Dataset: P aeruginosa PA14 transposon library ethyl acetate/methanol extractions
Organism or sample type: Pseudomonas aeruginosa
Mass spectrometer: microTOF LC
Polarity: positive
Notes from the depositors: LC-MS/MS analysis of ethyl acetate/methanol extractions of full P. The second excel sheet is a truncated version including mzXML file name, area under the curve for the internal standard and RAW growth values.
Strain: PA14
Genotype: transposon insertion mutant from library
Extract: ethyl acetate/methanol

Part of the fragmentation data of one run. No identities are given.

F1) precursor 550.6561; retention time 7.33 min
mz 134.165; y 12 | mz 135.119; y 14 | mz 283.136; y 13 | mz 296.330; y 19
mz 298.352; y 100 | mz 299.352; y 11 | mz 469.371; y 10 | mz 548.377; y 13
mz 548.599; y 6

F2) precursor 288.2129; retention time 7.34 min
mz 146.060; y 13 | mz 147.071; y 7 | mz 172.078; y 11 | mz 174.054; y 8
mz 175.065; y 37 | mz 176.066; y 16 | mz 179.947; y 5 | mz 186.056; y 29
mz 187.064; y 14 | mz 188.079; y 11 | mz 189.080; y 6 | mz 190.090; y 6
mz 200.068; y 8 | mz 240.139; y 7 | mz 270.181; y 10 | mz 286.180; y 100

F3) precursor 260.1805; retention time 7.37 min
mz 146.068; y 50 | mz 147.071; y 41 | mz 159.071; y 47 | mz 174.054; y 42
mz 175.060; y 100 | mz 176.066; y 70 | mz 188.071; y 94 | mz 258.149; y 25

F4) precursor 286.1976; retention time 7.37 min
mz 147.075; y 14 | mz 149.103; y 16 | mz 159.063; y 19 | mz 170.116; y 11
mz 175.066; y 75 | mz 186.059; y 100 | mz 187.070; y 14 | mz 188.083; y 18
mz 200.078; y 12 | mz 202.093; y 41 | mz 216.935; y 15 | mz 284.304; y 14

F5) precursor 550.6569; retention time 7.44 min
mz 83.091; y 65 | mz 111.116; y 69 | mz 295.209; y 45 | mz 296.336; y 84
mz 298.355; y 100 | mz 299.363; y 51 | mz 363.174; y 51 | mz 483.253; y 37
mz 497.278; y 43 | mz 547.317; y 41

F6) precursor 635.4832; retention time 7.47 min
mz 158.966; y 55 | mz 363.199; y 59 | mz 373.203; y 50 | mz 424.409; y 45
mz 509.323; y 100 | mz 547.378; y 43 | mz 633.431; y 70

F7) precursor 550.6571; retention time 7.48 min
mz 298.348; y 100 | mz 299.352; y 36 | mz 315.239; y 31 | mz 417.335; y 30
mz 441.209; y 30 | mz 452.350; y 31 | mz 467.330; y 32 | mz 548.437; y 27
mz 548.586; y 30

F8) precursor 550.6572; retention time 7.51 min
mz 83.085; y 22 | mz 151.157; y 25 | mz 193.116; y 23 | mz 298.348; y 100
mz 299.355; y 46 | mz 340.393; y 32 | mz 473.302; y 18 | mz 509.367; y 17
mz 548.610; y 27

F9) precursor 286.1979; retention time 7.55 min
mz 117.066; y 14 | mz 146.067; y 18 | mz 147.071; y 16 | mz 162.058; y 19
mz 174.062; y 13 | mz 175.065; y 64 | mz 177.069; y 20 | mz 186.057; y 100
mz 188.065; y 16 | mz 200.077; y 13 | mz 201.079; y 31 | mz 202.084; y 11
mz 214.081; y 20 | mz 217.893; y 13 | mz 228.096; y 19 | mz 284.302; y 19

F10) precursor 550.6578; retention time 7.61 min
mz 263.201; y 10 | mz 298.348; y 16 | mz 299.353; y 6 | mz 313.182; y 100
mz 314.183; y 4

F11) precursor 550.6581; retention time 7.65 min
mz 206.118; y 5 | mz 291.204; y 4 | mz 296.332; y 3 | mz 298.350; y 12
mz 299.357; y 4 | mz 312.180; y 8 | mz 313.181; y 100 | mz 314.190; y 3
mz 379.174; y 4 | mz 386.357; y 5 | mz 535.483; y 3 | mz 547.448; y 4
mz 547.899; y 4

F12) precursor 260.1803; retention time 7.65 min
mz 175.066; y 100 | mz 176.076; y 13 | mz 186.059; y 56 | mz 188.069; y 12
mz 258.145; y 12
